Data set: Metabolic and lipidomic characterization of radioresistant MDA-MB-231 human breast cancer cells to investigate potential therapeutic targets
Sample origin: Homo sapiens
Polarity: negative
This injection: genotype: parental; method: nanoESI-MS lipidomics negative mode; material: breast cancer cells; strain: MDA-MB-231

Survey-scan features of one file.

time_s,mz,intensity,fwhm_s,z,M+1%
26,618.0,3.1e3,6,-,-
26,507.0,2.4e3,9,-,-
26,776.6,2.3e3,6,-,-
26,814.4,2.0e3,4,-,-
26,608.2,5.1e3,11,-,-
26,747.6,4.8e3,2,-,-
26,509.3,4.5e3,1,-,-
26,582.4,4.5e3,6,-,-
26,774.6,3.0e3,3,-,-
26,773.6,2.5e3,3,-,-
26,789.0,5.0e3,2,-,-
26,578.3,4.4e3,1,1,60
26,588.0,4.1e3,11,-,-
26,606.8,3.9e3,6,-,-
26,759.3,3.8e3,9,-,-
26,864.6,2.5e3,5,1,54
26,512.1,2.3e3,5,-,-
26,533.7,1.9e3,2,-,-
26,598.1,2.6e3,12,-,-
26,1041.5,2.6e3,5,-,-
27,560.0,4.0e3,14,-,-
27,784.0,2.9e3,7,-,-
27,837.4,2.1e3,3,-,-
27,638.4,2.1e3,3,-,-
27,646.9,2.0e3,11,-,-
27,590.3,4.1e3,1,-,-
27,785.0,3.5e3,3,-,-
27,748.4,2.6e3,1,-,-
27,577.1,2.4e3,1,-,-
27,888.8,2.3e3,1,-,-
27,484.3,2.1e3,13,-,-
27,1065.8,2.0e3,3,-,-
27,569.5,2.1e3,3,-,-
27,759.6,5.0e3,7,-,-
27,607.0,4.3e3,12,-,-
27,1066.6,3.0e3,10,-,-
27,507.2,2.1e3,4,-,-
27,631.9,2.1e3,3,-,-
27,774.8,1.9e3,2,-,-
27,591.1,3.3e3,7,-,-
27,557.7,2.6e3,7,-,-
27,746.6,2.4e3,4,-,-
27,750.6,2.1e3,5,-,-
27,579.1,3.4e3,3,-,-
27,634.1,2.3e3,14,-,-
27,836.8,2.1e3,1,-,-
27,836.5,3.4e3,3,-,-
27,538.7,2.7e3,1,-,-
27,719.6,2.6e3,4,-,-
27,633.1,2.6e3,8,-,-
27,534.0,2.4e3,4,-,-
27,640.1,2.4e3,14,-,-
27,533.0,2.4e3,6,-,-
27,578.5,2.7e3,1,-,-
27,773.6,2.0e3,4,-,-
27,549.6,1.9e3,2,-,-
28,583.8,4.4e3,6,-,-
28,590.2,3.8e3,3,-,-
28,630.5,2.3e3,5,-,-
28,557.1,4.4e3,5,-,-
28,600.3,2.6e3,7,1,42
28,626.2,2.4e3,5,-,-
28,622.3,2.0e3,4,-,-
28,832.4,1.9e3,4,-,-
28,785.1,3.9e3,2,-,-
28,534.2,3.5e3,8,-,-
28,1067.3,2.3e3,11,-,-
28,775.8,2.2e3,3,1,73
28,599.2,2.2e3,12,-,-
28,616.0,5.1e3,5,-,-
28,861.6,3.8e3,7,-,-
28,580.7,3.4e3,7,-,-
28,539.8,2.7e3,3,-,-
28,762.4,2.6e3,12,1,47
28,512.0,2.1e3,4,-,-
28,596.2,4.5e3,7,-,-
28,592.3,4.4e3,9,1,60
28,568.4,4.2e3,2,-,-
28,611.8,3.9e3,4,-,-
28,558.5,3.4e3,1,-,-
28,576.0,3.4e3,5,-,-
28,722.6,2.3e3,3,1,63
28,1061.7,2.0e3,3,-,-
28,637.0,1.9e3,4,-,-
28,592.2,4.6e3,11,-,-
28,811.0,1.9e3,3,-,-
28,748.6,3.9e3,4,1,57
28,613.9,3.2e3,14,-,-
29,540.2,3.6e3,5,-,-
29,819.5,2.8e3,12,-,-
29,785.2,4.8e3,2,-,-
29,578.6,3.3e3,2,-,-
29,791.5,2.4e3,5,-,-
29,570.3,2.0e3,2,-,-
29,874.4,2.0e3,1,-,-
29,864.6,2.7e3,7,-,-
29,1039.6,2.2e3,15,-,-
29,819.2,1.9e3,2,-,-
29,886.6,4.2e3,6,-,-
29,718.8,2.5e3,1,-,-
